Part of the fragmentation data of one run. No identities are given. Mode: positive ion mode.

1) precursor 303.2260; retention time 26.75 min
strong (>30%): 219.2720 257.2085 267.3227 285.2951
medium (5-30%): 109.1119 145.1759 159.1421 161.1203 183.2324 185.0905 189.0589 197.1757 199.1977 225.0369 233.2848 245.2633 286.1827
weak (<5%): 135.0362 179.1705 257.8148 265.1855 287.2976

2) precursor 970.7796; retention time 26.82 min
strong (>30%): 624.4979 625.4734 953.7559
medium (5-30%): 623.5013 627.5969 651.5847 697.5143
weak (<5%): 293.2498 294.2073 295.2836 311.2335 313.2097 314.3701 621.5707 626.5141 647.5483 649.5493 671.5647 673.5045 696.1302 699.7112 935.7992

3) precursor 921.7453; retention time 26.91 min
strong (>30%): 904.8247
medium (5-30%): 197.9881 548.5333 573.4666 574.5828 598.7537 599.5446 600.5328 607.3029 623.6296 624.6105 635.4940 649.4434 650.5559 652.7012 675.4669 676.6542 886.7639 901.5085 903.7515
weak (<5%): 602.5779 820.6469

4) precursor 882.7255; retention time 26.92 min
strong (>30%): 536.4995 864.9425 865.7142
medium (5-30%): 201.0927 221.0229 233.1109 245.1930 291.3333 315.3835 399.3793 501.2710 535.5156 537.4868 545.5619 549.4200 555.5048 610.5118 615.7624 617.3394 639.6682 735.7281 854.8633

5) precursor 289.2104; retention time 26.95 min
strong (>30%): 227.2073 271.3118
medium (5-30%): 123.1073 172.1805 175.0605 177.1474 179.1472 185.1131 191.1967 197.2015 205.1717 206.1708 224.9991 233.1522 247.2029 253.2393 261.2078 272.1230
weak (<5%): 183.1802 211.2686 212.1166 228.0103

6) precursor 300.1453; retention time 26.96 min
strong (>30%): 282.0387 283.1405
medium (5-30%): 72.0865 125.0173 171.0879 198.8554 200.1620 225.2152 239.8441 264.1850 265.3072 272.1616
weak (<5%): 99.9943 117.0301 127.9360 164.1541 202.1194 212.2039 223.1522 255.1134 258.2225 259.1495

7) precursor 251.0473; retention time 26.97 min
strong (>30%): 132.0983 133.1512 134.1314 215.2039 233.2220
medium (5-30%): 95.1187 111.0116 119.1153 120.1357 121.0533 127.0234 165.0922 167.1566 173.0974 191.1323 194.0806 195.2050 197.1737 209.0630 210.2263 223.1991 232.0861

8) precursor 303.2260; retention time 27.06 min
strong (>30%): 102.1189 109.1264 285.2153
medium (5-30%): 88.1074 101.1158 156.1308 157.1080 167.0750 203.1601 225.1183 241.2792 257.3044 266.2376 267.3137 270.8401 286.3476
weak (<5%): 123.1516 209.0567 233.2195 258.2002 261.2068 275.1580

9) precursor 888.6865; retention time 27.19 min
strong (>30%): 183.9559 211.1117 269.1785 274.3177 289.1903 296.1541 323.2184 351.2657 389.3672 435.2305 475.4366 569.3436 571.5105 576.5958 584.2792 621.6908 646.5688 747.5194 765.5815 830.8874 870.6434 871.6552

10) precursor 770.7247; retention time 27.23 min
strong (>30%): 497.4058
medium (5-30%): 469.4058 551.5637 753.4896
weak (<5%): 187.0960 354.9665 433.2578 495.6967 498.1745 511.5112 521.5415 524.6012 525.5782 527.5829 553.3521 579.7267 595.3558 615.8665 617.4940 647.4410 672.5270 752.2291

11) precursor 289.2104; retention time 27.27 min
strong (>30%): 247.1699 271.2656
medium (5-30%): 143.0826 147.0279 162.9353 165.1888 177.1629 183.2151 197.0300 205.0439 216.9034 218.0574 219.1734 233.2455 243.2134 253.2491 261.3289 272.2774 282.0958 286.2272
weak (<5%): 157.2029 174.9160

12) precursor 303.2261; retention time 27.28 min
strong (>30%): 219.2347 267.3072 285.2324 286.1591
medium (5-30%): 132.9050 141.0082 149.1318 160.9921 164.1373 171.0210 177.0850 187.1502 189.1982 221.1803 223.1059 225.1263 233.1172 257.1631 259.2679 260.1562 275.0334 294.0413

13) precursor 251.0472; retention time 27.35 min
strong (>30%): 133.1384 134.1695 219.1912 233.0164
medium (5-30%): 97.1102 117.0901 120.1628 121.1125 137.0717 167.1193 173.0320 191.1494 192.1790 193.2121 196.9813 204.2288 205.2498 207.1443 208.1555 215.0641 223.1228 236.2256

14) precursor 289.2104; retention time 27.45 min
strong (>30%): 271.2184
medium (5-30%): 107.0924 114.1123 145.0865 147.1659 151.1847 177.0465 187.0494 215.0857 228.2766 230.9386 232.0986 243.2769 246.2919 247.3064 261.2478 280.1073
weak (<5%): 95.1163 131.0658 157.1647 203.0854 211.2324

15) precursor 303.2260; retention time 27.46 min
strong (>30%): 102.1413 156.1655 285.2633 286.2354
medium (5-30%): 117.0611 119.0628 133.1024 137.1046 165.1158 173.1513 186.1676 193.0828 205.1346 215.2041 225.1663 231.8961 245.2034 260.0831 261.1870 267.1972 275.2520 284.2683

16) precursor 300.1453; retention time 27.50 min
strong (>30%): 282.3521 283.3442
medium (5-30%): 141.0972 211.2562 242.2246 253.2517 264.2954 265.3051
weak (<5%): 92.0945 115.1394 137.1656 157.1263 159.0899 178.1598 184.1718 201.2183 286.2782

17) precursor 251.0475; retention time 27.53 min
strong (>30%): 132.1236 133.1484 233.0661
medium (5-30%): 117.1006 118.1353 119.1590 120.0860 145.1550 168.1533 175.0955 189.0666 191.2176 194.2199 204.2067 205.0862 209.0375 215.0968 236.1914
weak (<5%): 121.1360 123.0783 134.9872 167.0822

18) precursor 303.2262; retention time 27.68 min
strong (>30%): 285.1910
medium (5-30%): 127.1130 197.0511 201.1300 205.2020 207.1201 211.1784 225.0807 239.2479 243.1873 247.1411 257.1175 271.1625 275.2675 286.2115 287.0261
weak (<5%): 107.0860 157.1209 159.1690 179.1753 192.0071 244.8601

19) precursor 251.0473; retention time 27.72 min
strong (>30%): 133.1511 134.1194 233.2728
medium (5-30%): 119.1203 123.0823 135.1180 149.1942 153.1601 157.0990 175.1416 181.0833 191.1949 195.2428 206.9585 209.0828 215.2464 223.2142
weak (<5%): 106.9230 151.1580 192.2028 205.0828 222.2354

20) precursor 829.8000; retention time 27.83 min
strong (>30%): 523.4741 570.5493
medium (5-30%): 95.0858 225.2223 272.2977 571.5529
weak (<5%): 97.1019 109.1015 111.1173 121.1015 123.1173 135.1174 137.1330 149.1330 207.2118 254.2871 299.2591 524.4778 569.5433

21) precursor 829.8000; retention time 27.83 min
strong (>30%): 523.5240 570.5795 571.2930
medium (5-30%): 812.7309

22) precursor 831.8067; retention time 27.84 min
strong (>30%): 570.6104 571.6148 572.5968
medium (5-30%): 523.5696 524.5470 525.5153 814.8305
weak (<5%): 813.8680

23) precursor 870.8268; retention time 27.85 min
strong (>30%): 551.4595 569.6634 597.6717 613.6474 853.6165
medium (5-30%): 233.1918 275.0819 291.0531 327.3286 328.7237 387.3946 407.4121 424.3735 469.7736 523.7040 560.7031 591.3083 614.4946 617.4686 735.6100 805.5154 852.8356

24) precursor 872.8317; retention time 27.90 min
strong (>30%): 551.5728 855.8553
medium (5-30%): 313.2018 328.9044 523.6268 599.5862 603.5934 854.8495
weak (<5%): 189.2432 402.2140 426.4462 435.4389 549.7717 552.3884 571.5317 572.9345 573.9440 575.5951 600.1898 605.7297 837.0181 837.9354

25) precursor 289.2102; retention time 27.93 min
strong (>30%): 149.1582 177.1904 245.1813 261.3163 271.3286 272.2562
medium (5-30%): 131.1089 139.0702 141.1423 145.0543 214.1393 215.1590 229.1762 233.2196 247.0709 284.1476
weak (<5%): 166.1838

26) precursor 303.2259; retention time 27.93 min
strong (>30%): 245.0903 261.2820 275.1962 285.2187 286.2709
medium (5-30%): 99.0799 123.1095 142.9872 179.2016 199.1672 205.2097 207.1831 211.2161 213.0734 217.2382 219.1906 233.2264 241.1960 243.2331 247.1586 262.0823 267.3152

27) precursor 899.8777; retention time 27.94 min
strong (>30%): 601.5326 603.5899 883.7816
medium (5-30%): 552.5322 553.5196 575.6097 577.5871 627.6176 629.5945 865.7563
weak (<5%): 549.5676 551.4743 578.6363 579.6917 580.6592 581.7366 602.9802 615.6278 659.5903 785.7537 882.2018 884.4098

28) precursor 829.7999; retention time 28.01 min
strong (>30%): 570.6887 571.6253
medium (5-30%): 523.5314 524.5214
weak (<5%): 569.8525 812.9895 813.8206

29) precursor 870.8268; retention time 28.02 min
strong (>30%): 220.0565 261.2751 273.9621 315.1747 407.4352 422.3859 459.5604 490.5131 523.3686 591.6309 613.4859 614.7546 747.7363 851.8495 854.0185
medium (5-30%): 294.3365 329.3558 334.1382 479.2711 503.4775 521.3154 547.7934

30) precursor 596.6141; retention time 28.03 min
strong (>30%): 596.6445
medium (5-30%): 595.6449

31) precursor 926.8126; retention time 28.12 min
strong (>30%): 577.5441 580.5621 581.5837 909.7698
medium (5-30%): 579.6185 603.6935 624.6052 625.6058 627.5528 653.5967 891.7784
weak (<5%): 297.1455 313.2429 315.2329 339.3063 575.5150 605.6434 623.6434 629.6709 652.7498 655.6636 910.4866

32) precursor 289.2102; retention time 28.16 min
strong (>30%): 175.1403 228.9763 271.2202 272.2076
medium (5-30%): 106.0903 139.1680 159.1572 161.0138 167.1223 179.1538 191.1259 197.2204 209.1488 215.1266 219.2523 226.0995 227.1776 261.3262
weak (<5%): 149.0721 201.0941 225.1291 233.0984

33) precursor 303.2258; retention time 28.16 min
strong (>30%): 285.1894
medium (5-30%): 89.1133 107.1167 133.1058 173.1812 176.8484 179.0555 181.2343 189.0684 205.1648 212.1086 216.0855 243.0853 246.1018 268.2152 275.1293 286.2411 287.0286
weak (<5%): 105.1237 153.9888 193.0754 295.2147

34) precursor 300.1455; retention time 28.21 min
strong (>30%): 265.3104 282.2329 283.1904
medium (5-30%): 135.1723 147.1602 149.0314 160.1510 175.1524 177.1845 180.1130 187.0230 204.0557 226.2599 230.0508 236.0123 240.2985 243.2047 247.0846 257.1104
weak (<5%): 102.1197 123.1320 183.1673

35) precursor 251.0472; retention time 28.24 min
strong (>30%): 132.1108 134.0901 233.0974
medium (5-30%): 119.0899 167.1353 175.0890 181.1295 190.2236 193.0735 194.0829 195.1762 209.2192 232.1927 233.9965
weak (<5%): 95.0434 99.1255 115.0781 117.1183 143.0900 149.1629 177.1282 187.1858

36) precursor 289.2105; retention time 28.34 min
strong (>30%): 88.0731 229.1585 271.2361 272.1128
medium (5-30%): 81.0669 117.1373 127.1275 156.1910 185.1331 197.1663 203.1918 209.0457 215.2541 219.2350 243.2221
weak (<5%): 183.2142 210.1956 230.2558 231.0988 253.3104 272.8496

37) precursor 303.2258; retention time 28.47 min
strong (>30%): 285.2384
medium (5-30%): 95.0926 145.1102 156.1851 171.1425 183.0997 201.2271 206.9771 215.0558 245.0503 247.2300 257.3060 259.1939 261.0108 286.2729 287.0911
weak (<5%): 85.1182 185.0995 199.2478 219.1494 220.1941 233.2119

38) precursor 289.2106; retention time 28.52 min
strong (>30%): 163.1027 231.1914 271.3177
medium (5-30%): 100.0572 148.1857 155.9065 159.0844 160.9365 175.0561 189.2011 203.1808 205.7996 227.2069 229.0764 243.2038 247.0961 253.2754
weak (<5%): 123.1393 149.0442 174.0745

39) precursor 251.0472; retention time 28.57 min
strong (>30%): 132.0902 133.1420 134.1418 195.0577 233.1222
medium (5-30%): 119.1147 135.1481 147.1914 151.1481 177.1163 190.9803 205.1416 209.2139 215.1120 223.1585 232.1986 233.8103
weak (<5%): 113.1145 159.1656 163.0735 175.1611 193.9023

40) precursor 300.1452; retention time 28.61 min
strong (>30%): 282.2353 283.2488
medium (5-30%): 179.1555 228.1819 240.0738 241.1663 243.2786 244.1713 254.2368 255.2830 257.3173 258.2098 265.0855 280.7942
weak (<5%): 69.0938 76.0262 128.1006 141.1112 184.2289 186.0927 208.1749 226.1806

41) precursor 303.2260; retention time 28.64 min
strong (>30%): 257.3074 285.2038
medium (5-30%): 107.0522 109.0485 137.1812 149.0310 169.1734 173.1820 182.0125 183.1871 189.2140 190.1383 197.2390 211.0820 215.2466 221.1790 233.0913 246.7789 260.2828 261.3220 286.1062 287.0849

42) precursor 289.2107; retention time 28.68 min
strong (>30%): 145.1128 229.0034 271.2973 272.2998
medium (5-30%): 124.0939 135.1355 149.1255 171.1666 174.1096 175.0440 184.9529 195.1720 203.1504 204.1118 213.1498 219.1977 222.2422 228.2905 230.1296 231.1570 245.1395 261.2893

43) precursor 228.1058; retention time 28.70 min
strong (>30%): 186.9390 211.1144
medium (5-30%): 123.0314 168.0594 175.1459 182.1492 183.1713 192.1342 210.2060
weak (<5%): 99.1009 135.0551 174.1023 184.9575 209.0794

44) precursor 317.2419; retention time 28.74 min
strong (>30%): 299.2663 300.2326
medium (5-30%): 95.0184 133.0424 151.1080 159.0526 171.1126 173.1126 187.2336 193.1642 211.1142 231.0309 233.2077 235.1362 243.1345 245.2206 246.9976 255.1743 257.1807 261.3148 271.2432 273.2684

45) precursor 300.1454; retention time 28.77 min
strong (>30%): 282.2270 283.3069
medium (5-30%): 100.1000 123.0999 128.0201 142.0249 150.0714 168.1875 198.2322 200.1702 209.2031 236.2380 240.0963 241.0000 254.3087 265.2062
weak (<5%): 149.0155 170.2181 183.1328 197.1464 223.2397 226.9406

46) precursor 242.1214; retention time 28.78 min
strong (>30%): 242.1216
weak (<5%): 156.1155 187.1703 205.8950 231.7583

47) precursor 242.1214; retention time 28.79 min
strong (>30%): 224.1678
medium (5-30%): 129.0606 140.0336 142.0673 143.1607 148.1619 153.9635 182.1693 183.0304 196.0636 200.0075 207.1756
weak (<5%): 166.1826 184.1529

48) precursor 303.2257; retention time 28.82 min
strong (>30%): 285.2663
medium (5-30%): 161.1716 177.1408 197.1795 200.1027 214.9610 225.2797 229.2902 243.1102 276.2594 286.3073 298.1344
weak (<5%): 135.1693 190.9833 247.1956 268.2241 287.1250

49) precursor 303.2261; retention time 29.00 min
strong (>30%): 285.2257 286.1373
medium (5-30%): 102.1270 131.0000 143.0841 145.1654 145.9922 150.0287 155.0829 163.0194 173.1237 174.0138 179.1001 215.2664 217.2659 225.1129 243.1509 257.1972 268.2167 275.1112 287.0117
weak (<5%): 244.1194

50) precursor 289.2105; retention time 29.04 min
strong (>30%): 271.2221
medium (5-30%): 95.0954 110.1356 117.0651 149.0639 153.8798 155.1758 157.1129 163.1710 167.0753 169.2158 175.1187 229.1608 243.1512 244.1534 245.2160 247.0150 254.2534
weak (<5%): 131.0826 156.1145 185.1603

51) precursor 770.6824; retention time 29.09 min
strong (>30%): 369.4318 753.7692
medium (5-30%): 521.6600
weak (<5%): 205.2065 243.2890 287.1284 311.1774 317.3152 452.4827 537.5005 581.6658 604.7068 710.5009 727.6254 728.7271 730.0045 735.7228 752.4752

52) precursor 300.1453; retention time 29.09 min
strong (>30%): 283.2836
medium (5-30%): 153.1412 181.8483 213.2125 239.2811 240.1607 242.2807 247.2741 254.1549 258.2472 265.2865 272.2066
weak (<5%): 100.1140 166.0360 198.1917 217.0795 241.2993 283.9572

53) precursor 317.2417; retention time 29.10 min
strong (>30%): 229.2589 299.1298
medium (5-30%): 137.0957 161.1835 168.8693 177.0639 187.1839 194.2271 195.1898 211.1703 213.1851 231.1041 235.0770 239.1214 245.1736 247.0572 256.2555 280.1152 288.3225 289.3208 299.9510 301.0327

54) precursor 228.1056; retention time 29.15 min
strong (>30%): 187.0713 211.2216
medium (5-30%): 147.1795 158.1949 170.1220 175.1876 191.0086 192.1086 195.2068
weak (<5%): 102.0204 136.1418 152.0700 169.1150 197.1831

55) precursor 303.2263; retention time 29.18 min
strong (>30%): 102.1394 257.2654 285.2654
medium (5-30%): 107.0517 135.1165 145.1403 151.0955 152.1137 157.1266 179.1210 183.1109 184.7788 193.0973 200.1024 202.1025 215.0985 225.1395 233.1182 243.0907 247.0802 258.1786 271.2784

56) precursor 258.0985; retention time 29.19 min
strong (>30%): 258.0986
weak (<5%): 115.1112 140.8922 156.9221 160.1879

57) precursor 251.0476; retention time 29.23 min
strong (>30%): 132.1010 133.0722 134.0811 233.1275
medium (5-30%): 81.0235 89.1197 117.0168 119.1246 137.1170 151.1398 177.1575 187.2121 191.2357 193.2408 194.1102 206.1839 209.1601 223.1504 234.1740 236.1553
weak (<5%): 179.2277 215.2132

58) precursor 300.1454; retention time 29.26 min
strong (>30%): 282.1968 283.1692
medium (5-30%): 112.0873 169.0841 171.0393 211.0063 225.1832 236.2599 240.1049 254.9056 256.1581 258.0592 265.2048 268.2688 272.3054 281.3014
weak (<5%): 111.1410 123.1270 225.9757 253.1546 262.1978 273.1791

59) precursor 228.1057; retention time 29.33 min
strong (>30%): 187.0170 211.0024
medium (5-30%): 92.9628 97.1241 102.0749 107.1235 114.0914 115.8918 154.0839 167.9826 169.1670 170.0905 175.1480 182.0815 184.0523 186.0628 193.1741 197.9934 209.1696 210.1292
weak (<5%): 95.0285 157.1257

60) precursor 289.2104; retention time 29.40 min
strong (>30%): 175.0831 191.0793 229.0706 271.2862
medium (5-30%): 105.1312 139.1215 156.1155 177.1922 181.1491 211.0990 226.2463 227.2314 228.1338 230.2129 243.2563 247.3126 261.1882 272.2545
weak (<5%): 113.1019 167.0714 273.3430

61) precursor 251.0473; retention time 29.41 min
strong (>30%): 118.0422 119.0682 120.1263 132.1013 134.1747 209.0674 233.1427
medium (5-30%): 82.1037 109.9598 117.0682 121.0417 123.1436 135.1118 165.1670 189.1990 191.1242 194.1254 195.1659 205.2533 207.1758 223.1820 234.1779

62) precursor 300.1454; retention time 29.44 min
strong (>30%): 282.2596 283.1313
medium (5-30%): 123.1422 157.9809 171.0083 185.1892 190.1029 198.2373 206.0709 207.1862 210.2248 222.0665 225.2099 228.1831 240.2159 243.2219 254.3064 255.1907 271.0706 272.3125 281.1172
weak (<5%): 259.1741

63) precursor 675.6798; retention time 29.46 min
strong (>30%): 221.2228 306.0999 307.2603 329.2418 369.6596 371.8937 618.2759 639.5557 667.0162
medium (5-30%): 183.8875 395.1372 461.2484 518.5572 581.4614 641.7552 658.4910

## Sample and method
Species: Homo sapiens
MS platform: LTQ Orbitrap Velos
Study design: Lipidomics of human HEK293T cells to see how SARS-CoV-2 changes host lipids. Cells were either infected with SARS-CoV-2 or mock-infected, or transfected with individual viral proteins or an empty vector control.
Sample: treatment: SARS-CoV-2 infection (USA-WA1/2020); material: cells; strain: HEK293T-ACE2
Project: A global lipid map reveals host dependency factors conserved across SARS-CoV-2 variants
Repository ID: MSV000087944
